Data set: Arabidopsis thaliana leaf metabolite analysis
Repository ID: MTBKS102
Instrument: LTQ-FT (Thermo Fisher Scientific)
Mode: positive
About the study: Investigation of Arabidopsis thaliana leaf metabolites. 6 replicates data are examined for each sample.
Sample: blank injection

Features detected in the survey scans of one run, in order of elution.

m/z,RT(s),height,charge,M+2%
1124.837,1442,5.8e3,-,-
1118.665,1443,7.1e3,-,-
540.612,1445,9.6e3,-,-
249.206,1446,1.8e4,-,-
377.041,1451,1.6e4,-,-
609.264,1454,8.2e3,-,-
1125.628,1455,9.7e3,-,-
1102.645,1455,4.4e3,-,-
1104.703,1458,8.0e3,-,-
540.946,1458,8.9e3,-,-
810.386,1460,8.3e3,-,-
818.412,1461,8.7e3,-,-
307.996,1466,7.8e3,-,-
1102.647,1467,6.7e3,-,-
379.038,1468,1.4e4,-,-
376.031,1468,5.7e3,-,-
1120.729,1471,2.0e4,-,-
540.612,1472,1.0e4,-,-
611.287,1474,1.1e4,-,-
271.188,1475,1.3e4,-,-
810.888,1475,1.2e4,-,-
249.206,1477,1.9e4,-,-
1101.642,1478,1.6e4,-,-
235.178,1479,1.5e4,-,-
379.039,1480,9.4e3,-,-
309.004,1491,1.0e4,-,-
810.386,1492,8.1e3,-,-
1147.755,1493,1.4e4,-,-
1119.672,1493,6.6e3,-,-
1101.642,1494,1.3e4,-,-
249.206,1496,1.5e4,-,-
1104.703,1496,1.1e4,-,-
1102.645,1497,6.8e3,-,-
540.612,1501,7.8e3,-,-
249.206,1503,1.4e4,-,-
1120.728,1506,1.8e4,-,-
953.429,1506,1.7e4,-,-
811.919,1506,1.6e4,-,-
1146.753,1509,1.5e4,1,-
611.287,1509,9.0e3,-,-
311.001,1512,1.0e4,-,-
309.993,1514,5.2e3,-,-
307.995,1515,5.7e3,-,-
311.995,1516,1.6e4,-,-
271.188,1516,1.1e4,-,-
376.031,1517,5.5e3,-,-
309.004,1517,7.1e3,-,-
810.888,1517,5.2e3,-,-
953.426,1521,1.1e4,-,-
609.263,1521,1.0e4,-,-
540.947,1522,1.1e4,-,-
311.995,1524,1.7e4,-,-
378.039,1524,7.8e3,-,-
249.206,1527,1.4e4,-,-
271.188,1527,1.3e4,-,-
607.265,1528,9.1e3,-,-
379.038,1529,1.6e4,-,-
311.001,1529,8.2e3,-,-
307.996,1530,4.6e3,-,-
540.612,1532,1.3e4,-,-
611.287,1534,1.1e4,-,-
378.039,1538,1.4e4,-,-
309.004,1538,1.1e4,-,-
249.206,1544,1.8e4,-,-
310.000,1544,1.2e4,-,-
1104.707,1544,1.1e4,-,-
249.206,1547,1.8e4,-,-
271.188,1547,1.2e4,-,-
810.387,1547,7.9e3,2,-
1118.668,1549,6.5e3,-,-
1147.756,1554,1.1e4,-,-
309.993,1554,5.6e3,-,-
540.947,1555,1.4e4,-,-
311.001,1555,1.0e4,-,-
308.003,1556,1.1e4,-,-
1125.631,1556,9.9e3,-,-
376.031,1559,5.5e3,-,-
609.263,1561,8.9e3,-,-
249.206,1562,1.6e4,-,-
1146.755,1566,1.3e4,-,-
540.612,1566,1.4e4,-,-
271.188,1566,1.1e4,-,-
308.003,1566,1.1e4,-,-
377.041,1568,1.8e4,-,-
378.029,1569,6.3e3,-,-
235.168,1569,4.0e3,-,-
311.001,1570,9.8e3,-,-
810.387,1573,7.8e3,-,-
609.291,1574,1.2e4,-,-
271.188,1574,1.1e4,-,-
811.920,1577,1.9e4,-,-
249.206,1577,1.9e4,-,-
810.888,1577,1.4e4,-,-
309.004,1577,8.8e3,-,-
1101.643,1578,1.1e4,-,-
609.264,1582,7.3e3,-,-
310.000,1587,1.0e4,-,-
821.408,1588,1.0e4,-,-
1102.751,1592,1.4e4,-,-
249.206,1593,1.6e4,-,-
810.889,1594,1.1e4,-,-
376.042,1595,1.4e4,-,-
378.028,1595,7.4e3,-,-
376.031,1600,5.9e3,-,-
378.039,1601,1.0e4,-,-
607.265,1602,6.9e3,-,-
1147.755,1605,9.7e3,-,-
311.001,1605,9.5e3,-,-
249.206,1608,1.5e4,-,-
611.287,1608,9.7e3,-,-
1125.630,1609,5.8e3,-,-
540.947,1612,1.1e4,-,-
818.410,1615,1.0e4,-,-
376.041,1616,1.3e4,-,-
249.206,1618,1.7e4,-,-
379.038,1621,1.3e4,-,-
308.003,1622,9.0e3,-,-
309.004,1626,1.5e4,-,-
378.040,1626,1.1e4,-,-
609.264,1626,7.2e3,-,-
1147.753,1626,6.8e3,-,-
607.264,1627,9.3e3,-,-
1101.642,1631,9.3e3,-,-
378.028,1631,5.1e3,-,-
609.292,1632,1.3e4,-,-
611.287,1638,1.0e4,-,-
311.995,1639,1.8e4,-,-
379.038,1639,1.5e4,-,-
376.042,1639,1.2e4,-,-
607.265,1644,9.1e3,-,-
376.031,1644,7.1e3,-,-
610.268,1644,5.5e3,-,-
310.000,1648,1.1e4,-,-
540.612,1650,1.7e4,-,-
376.041,1650,1.6e4,-,-
810.386,1650,8.3e3,-,-
378.029,1650,6.6e3,-,-
379.038,1654,1.5e4,-,-
810.887,1656,7.8e3,-,-
1139.646,1658,6.4e3,-,-
249.206,1659,1.5e4,-,-
821.405,1660,6.2e3,-,-
609.263,1661,8.4e3,-,-
1101.644,1661,5.0e3,-,-
376.041,1662,1.6e4,-,-
271.188,1663,1.4e4,-,-
810.888,1663,7.8e3,-,-
376.031,1663,5.6e3,-,-
249.206,1666,1.5e4,-,-
311.001,1666,1.0e4,-,-
1102.643,1666,5.1e3,-,-
609.263,1671,8.2e3,-,-
611.287,1679,1.0e4,-,-
1147.756,1681,1.1e4,-,-
1104.707,1681,6.5e3,-,-
271.188,1684,1.3e4,-,-
607.265,1684,1.1e4,-,-
1101.642,1684,6.7e3,-,-
249.206,1687,1.7e4,-,-
376.031,1687,5.2e3,-,-
249.206,1694,1.9e4,-,-
1120.729,1694,1.8e4,-,-
307.996,1696,5.6e3,-,-
810.387,1698,1.4e4,-,-
609.290,1701,1.6e4,-,-
810.887,1704,6.7e3,-,-
376.030,1706,5.9e3,-,-
310.000,1707,1.2e4,-,-
308.003,1709,9.4e3,-,-
953.435,1710,1.2e4,-,-
378.028,1710,5.0e3,-,-
309.994,1710,4.3e3,-,-
311.995,1711,1.7e4,-,-
376.041,1711,1.5e4,-,-
309.004,1711,1.1e4,-,-
609.264,1711,8.5e3,-,-
249.206,1714,1.7e4,-,-
611.287,1714,1.0e4,-,-
307.996,1715,5.2e3,-,-
818.411,1716,7.1e3,-,-
379.038,1718,1.8e4,-,-
249.206,1718,1.6e4,-,-
1125.628,1721,1.0e4,-,-
1102.649,1721,7.8e3,-,-
1147.757,1723,9.6e3,-,-
1101.642,1724,7.2e3,-,-
540.612,1728,1.4e4,-,-
611.288,1728,7.0e3,-,-
610.293,1728,6.6e3,-,-
235.189,1728,4.5e3,-,-
607.264,1731,9.6e3,-,-
380.036,1735,5.3e3,-,-
1104.706,1736,7.4e3,-,-
307.996,1736,4.9e3,-,-
376.041,1737,1.5e4,-,-
1101.645,1737,5.8e3,-,-
810.886,1738,6.8e3,-,-
610.266,1738,5.0e3,-,-
235.178,1739,1.7e4,-,-
249.206,1749,1.8e4,-,-
1120.728,1749,1.6e4,-,-
540.947,1749,9.3e3,-,-
610.294,1749,5.9e3,-,-
235.187,1750,4.7e3,-,-
1101.640,1752,5.7e3,-,-
309.004,1756,8.4e3,-,-
540.947,1759,8.2e3,-,-
378.028,1760,7.3e3,-,-
249.207,1760,1.2e4,-,-
810.386,1760,9.8e3,2,-
236.184,1765,2.0e4,-,-
271.188,1765,1.4e4,-,-
249.206,1769,1.6e4,-,-
540.947,1770,1.5e4,-,-
311.995,1772,1.7e4,-,-
307.996,1772,5.7e3,-,-
236.184,1775,1.9e4,-,-
821.405,1777,1.4e4,-,-
1104.708,1782,9.0e3,-,-
249.206,1783,1.9e4,-,-
271.188,1788,1.3e4,-,-
311.995,1792,1.8e4,-,-
540.612,1795,1.7e4,-,-
609.263,1796,8.0e3,-,-
1102.645,1796,7.3e3,-,-
810.888,1799,6.5e3,-,-
249.206,1800,1.9e4,-,-
376.042,1800,1.3e4,-,-
1101.642,1800,1.1e4,-,-
810.387,1802,5.6e3,-,-
1125.629,1805,6.7e3,-,-
540.612,1806,1.5e4,-,-
309.004,1809,9.6e3,-,-
377.041,1810,1.6e4,-,-
540.947,1810,1.4e4,-,-
376.031,1811,6.8e3,-,-
376.042,1814,1.2e4,-,-
810.387,1817,9.4e3,-,-
311.001,1818,1.0e4,-,-
821.405,1818,6.9e3,-,-
307.995,1818,6.1e3,-,-
309.992,1820,5.6e3,-,-
249.206,1823,1.9e4,-,-
810.887,1824,8.9e3,-,-
378.028,1825,6.5e3,-,-
235.184,1826,5.3e3,-,-
249.206,1828,1.3e4,-,-
378.039,1828,1.2e4,-,-
540.947,1829,1.4e4,-,-
1101.644,1830,7.9e3,-,-
1124.737,1832,8.0e3,-,-
810.386,1832,7.4e3,-,-
249.206,1833,1.4e4,-,-
376.042,1836,1.5e4,-,-
607.265,1837,1.1e4,-,-
1147.755,1837,7.1e3,-,-
307.996,1838,6.4e3,-,-
249.207,1842,1.5e4,-,-
378.028,1844,4.6e3,-,-
249.206,1846,1.9e4,-,-
821.906,1846,6.6e3,-,-
818.412,1848,7.4e3,-,-
611.287,1849,1.3e4,-,-
378.029,1851,5.3e3,-,-
1147.755,1854,1.1e4,-,-
376.031,1854,7.5e3,-,-
953.425,1856,1.1e4,-,-
1104.699,1856,6.9e3,-,-
235.190,1858,5.4e3,-,-
810.887,1860,8.4e3,-,-
309.004,1861,1.0e4,-,-
1125.626,1861,7.0e3,-,-
540.612,1864,1.6e4,-,-
821.406,1865,9.9e3,-,-
311.001,1866,1.1e4,-,-
610.267,1871,6.5e3,-,-
810.386,1872,8.7e3,-,-
1101.643,1872,7.6e3,-,-
607.265,1873,1.0e4,-,-
307.995,1875,7.9e3,-,-
1125.629,1875,7.3e3,-,-
309.993,1879,5.2e3,-,-
235.177,1882,1.9e4,-,-
609.263,1882,8.4e3,-,-
249.206,1884,1.8e4,-,-
953.429,1886,1.2e4,-,-
810.888,1887,7.1e3,-,-
821.404,1888,8.8e3,-,-
309.993,1888,6.4e3,-,-
235.174,1890,4.0e3,-,-
611.287,1891,8.6e3,-,-
607.265,1893,1.1e4,-,-
818.912,1893,7.1e3,-,-
1101.642,1898,7.1e3,-,-
810.386,1899,6.0e3,-,-
311.997,1904,7.1e3,-,-
810.887,1905,5.7e3,-,-
540.947,1909,1.5e4,-,-
821.404,1909,9.9e3,-,-
307.996,1910,5.9e3,-,-
378.039,1911,1.2e4,-,-
609.263,1913,1.0e4,-,-
810.386,1914,8.3e3,-,-
376.031,1915,5.3e3,-,-
810.889,1916,5.6e3,-,-
377.041,1920,1.6e4,-,-
1118.763,1920,8.5e3,-,-
271.188,1921,1.2e4,-,-
953.429,1922,1.3e4,-,-
607.264,1924,9.8e3,-,-
1139.652,1926,7.8e3,-,-
821.405,1927,5.5e3,2,-
1101.642,1933,6.4e3,-,-
378.040,1934,1.1e4,-,-
810.889,1934,5.4e3,-,-
311.001,1937,7.4e3,-,-
378.028,1938,5.6e3,-,-
1104.706,1940,1.1e4,-,-
1101.644,1944,7.3e3,-,-
810.888,1951,7.6e3,-,-
249.206,1951,1.6e4,-,-
1125.628,1951,4.2e3,-,-
271.188,1952,1.3e4,-,-
311.001,1954,8.9e3,-,-
378.028,1958,6.7e3,-,-
249.206,1959,1.7e4,-,-
376.042,1959,1.4e4,-,-
611.287,1961,9.7e3,-,-
540.612,1963,1.5e4,-,-
307.996,1965,6.0e3,-,-
249.206,1968,1.9e4,-,-
540.947,1968,1.2e4,-,-
607.265,1968,9.4e3,-,-
810.386,1980,7.5e3,2,-
249.206,1982,1.6e4,-,-
309.004,1983,8.3e3,-,-
1125.629,1983,8.0e3,-,-
271.188,1984,1.2e4,-,-
1101.643,1986,6.5e3,-,-
378.028,1986,6.3e3,-,-
376.030,1991,4.3e3,-,-
607.265,1993,9.7e3,-,-
1139.651,1993,7.7e3,-,-
249.206,1996,1.7e4,-,-
376.031,1999,5.4e3,-,-
249.206,1999,1.8e4,-,-
381.035,1999,5.3e3,-,-
271.188,2002,1.1e4,-,-
1146.753,2004,1.7e4,-,-
810.888,2005,8.5e3,-,-
611.287,2006,1.4e4,-,-
249.206,2007,1.6e4,-,-
271.188,2010,1.1e4,-,-
1139.651,2013,1.2e4,-,-
249.207,2016,1.8e4,-,-
1101.644,2019,8.5e3,-,-
810.387,2022,7.9e3,-,-
1147.757,2022,1.2e4,-,-
249.206,2024,1.7e4,-,-
249.206,2027,1.4e4,-,-
953.439,2027,1.2e4,-,-
378.028,2028,5.9e3,-,-
311.001,2033,1.1e4,-,-
376.041,2042,1.5e4,-,-
1101.642,2042,8.1e3,-,-
249.206,2044,1.6e4,-,-
810.888,2044,1.0e4,-,-
307.996,2046,8.4e3,-,-
309.004,2047,1.1e4,-,-
376.031,2048,1.0e4,-,-
1147.755,2048,8.3e3,-,-
818.412,2055,1.2e4,-,-
378.039,2056,1.1e4,-,-
810.888,2057,8.7e3,-,-
309.993,2057,6.1e3,-,-
607.265,2059,1.4e4,-,-
1140.653,2059,9.0e3,-,-
307.996,2060,5.7e3,-,-
378.039,2065,1.0e4,-,-
540.947,2066,1.6e4,-,-
376.042,2067,1.4e4,-,-
308.003,2067,1.2e4,-,-
378.028,2069,7.8e3,-,-
249.206,2070,1.7e4,-,-
1101.644,2070,7.4e3,-,-
1147.758,2072,1.0e4,-,-
376.031,2074,5.4e3,-,-
379.038,2075,1.6e4,-,-
378.039,2076,1.2e4,-,-
309.992,2078,7.4e3,-,-
818.917,2080,5.4e3,-,-
309.004,2081,1.0e4,-,-
810.386,2083,8.0e3,-,-
249.207,2084,7.9e3,-,-
236.185,2086,6.8e3,-,-
818.413,2087,5.8e3,-,-
1147.759,2089,7.9e3,-,-
378.028,2089,5.4e3,-,-
249.206,2091,1.2e4,-,-
810.387,2100,8.7e3,-,-
